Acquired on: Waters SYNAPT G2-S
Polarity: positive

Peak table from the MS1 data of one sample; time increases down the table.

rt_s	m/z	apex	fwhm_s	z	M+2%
830	287.098	3.7e2	23	-	-
830	329.846	3.7e2	47	-	-
830	210.407	3.6e2	36	-	-
830	181.414	3.3e2	47	-	-
830	127.458	3.3e2	35	-	-
830	226.394	3.1e2	39	-	-
830	255.945	3.0e2	43	-	-
830	176.935	3.0e2	28	-	-
830	277.885	2.9e2	55	-	-
830	160.955	2.8e2	31	-	-
830	196.888	2.7e2	52	-	-
830	173.870	2.7e2	35	-	-
830	309.846	2.6e2	24	-	-
830	267.872	2.5e2	47	-	-
830	226.896	2.4e2	39	-	-
830	124.977	2.2e2	47	-	-
830	256.892	2.2e2	31	-	-
834	234.862	1.2e3	23	-	-
834	135.993	1.1e3	36	-	-
834	411.756	1.0e3	51	-	-
834	192.922	1.0e3	51	-	-
834	188.938	9.3e2	67	-	-
834	219.898	8.4e2	39	-	-
834	155.960	6.5e2	28	-	-
834	172.862	6.3e2	43	-	-
834	219.930	5.9e2	36	-	-
834	217.859	5.7e2	32	-	-
834	270.904	5.6e2	28	-	-
834	348.886	5.0e2	47	-	-
834	453.785	4.0e2	39	-	-
834	408.850	3.9e2	47	-	-
834	288.919	3.7e2	41	-	-
834	190.953	3.3e2	28	-	-
834	238.936	3.3e2	31	-	-
834	185.894	3.2e2	31	-	-
834	235.872	2.3e2	51	-	-
834	172.409	2.2e2	47	-	-
834	114.936	2.2e2	59	-	-
834	291.867	2.0e2	44	-	-
834	262.358	1.9e2	31	-	-
834	203.921	1.6e2	36	-	-
838	262.857	1.9e3	44	-	-
838	223.907	1.2e3	72	-	-
838	192.931	7.4e2	41	-	-
838	168.918	5.5e2	28	-	-
838	311.834	4.5e2	35	-	-
838	179.938	3.7e2	32	-	-
838	113.953	3.0e2	44	-	-
838	267.370	2.6e2	39	-	-
838	471.788	2.4e2	36	-	-
838	201.927	2.4e2	43	-	-
838	277.871	2.2e2	52	-	-
838	328.838	2.2e2	31	-	-
838	122.970	2.1e2	31	-	-
838	337.857	2.0e2	21	-	-
838	264.343	1.8e2	28	-	-
838	132.904	1.5e2	44	-	-
838	180.426	1.3e2	16	-	-
842	275.888	1.4e3	55	-	-
842	193.917	1.2e3	47	-	-
842	197.910	8.3e2	43	-	-
842	295.837	4.9e2	39	-	-
842	297.878	3.9e2	31	-	-
842	260.861	3.7e2	31	-	-
842	151.946	3.6e2	36	-	-
842	255.881	3.2e2	36	-	-
842	233.879	3.1e2	28	-	-
842	157.962	2.9e2	35	-	-
842	162.938	1.9e2	36	-	-
842	308.870	1.7e2	23	-	-
842	355.804	1.7e2	32	-	-
842	413.757	1.6e2	23	-	-
846	276.884	1.1e3	59	-	-
846	322.889	4.9e2	47	-	-
846	252.897	4.3e2	47	-	-
846	206.949	4.1e2	39	-	-
846	169.907	3.8e2	63	-	-
846	207.945	3.0e2	47	-	-
846	412.758	3.0e2	31	-	-
846	409.762	2.9e2	23	-	-
846	410.815	2.4e2	36	-	-
846	229.883	1.9e2	40	-	-
846	183.931	1.7e2	15	-	-
846	446.805	1.6e2	28	-	-
846	404.778	1.6e2	36	-	-
850	193.942	3.1e2	24	-	-
850	173.962	2.0e2	55	-	-
850	270.886	1.4e2	31	-	-
850	191.919	1.4e2	28	-	-
854	169.912	4.3e2	39	-	-
854	390.820	1.6e2	51	-	-
857	193.947	4.2e2	44	-	-
857	347.819	2.9e2	23	-	-
857	238.933	2.5e2	28	-	-
857	221.161	2.3e2	44	-	-
857	229.892	1.7e2	31	-	-
862	326.864	3.8e2	36	-	-
862	251.909	3.2e2	51	-	-
862	228.891	2.6e2	36	-	-
862	156.993	1.7e2	36	-	-
865	199.942	2.3e2	55	-	-
870	219.926	3.5e2	23	-	-
878	234.945	2.3e2	31	-	-
